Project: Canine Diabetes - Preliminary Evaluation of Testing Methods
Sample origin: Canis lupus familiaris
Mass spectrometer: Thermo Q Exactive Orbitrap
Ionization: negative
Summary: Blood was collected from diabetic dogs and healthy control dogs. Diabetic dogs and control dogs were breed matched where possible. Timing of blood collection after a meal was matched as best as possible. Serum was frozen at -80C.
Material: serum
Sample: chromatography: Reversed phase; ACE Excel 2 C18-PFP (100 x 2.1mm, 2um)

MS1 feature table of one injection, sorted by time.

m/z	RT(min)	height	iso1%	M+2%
242.0781	2.30	3.6e5	-	-
143.0323	2.30	2.8e5	-	-
346.1254	2.30	2.7e5	13	-
322.8978	2.30	1.9e5	-	-
320.9774	2.30	1.9e5	13	-
230.0725	2.30	1.5e5	-	-
335.0297	2.30	1.2e5	-	-
231.0451	2.30	1.2e5	-	-
297.0565	2.30	1.1e5	-	-
100.9878	2.31	1.5e5	-	-
214.0768	2.31	1.4e5	-	-
378.0786	2.31	1.1e5	-	-
215.0732	2.31	5.4e5	10	-
101.0242	2.31	5.3e5	6	-
276.9875	2.31	3.5e5	5	-
239.0147	2.31	9.5e4	-	-
163.0248	2.31	8.5e4	-	-
246.9545	2.31	1.2e5	-	-
359.0271	2.31	1.0e5	-	-
210.9724	2.31	9.5e4	-	-
216.9932	2.31	7.3e4	-	-
291.0397	2.32	4.5e5	10	-
193.0095	2.32	1.2e5	-	-
160.9985	2.32	4.9e5	-	-
162.9954	2.32	1.5e5	-	-
201.0163	2.32	8.6e4	-	-
89.0752	2.32	8.5e4	-	-
283.0050	2.32	7.6e4	-	-
192.9358	2.32	7.4e4	-	-
216.0205	2.32	7.3e4	-	-
232.9027	2.33	3.3e5	-	-
222.9691	2.33	8.6e4	-	-
300.9853	2.33	8.4e4	-	-
257.8191	2.33	6.9e4	-	-
92.0067	2.34	1.9e5	-	-
100.9879	2.35	1.6e5	-	-
102.0558	2.36	2.4e5	-	-
145.0618	2.36	4.8e5	7	-
89.0751	2.38	1.4e5	-	-
88.8992	2.39	1.3e5	-	-
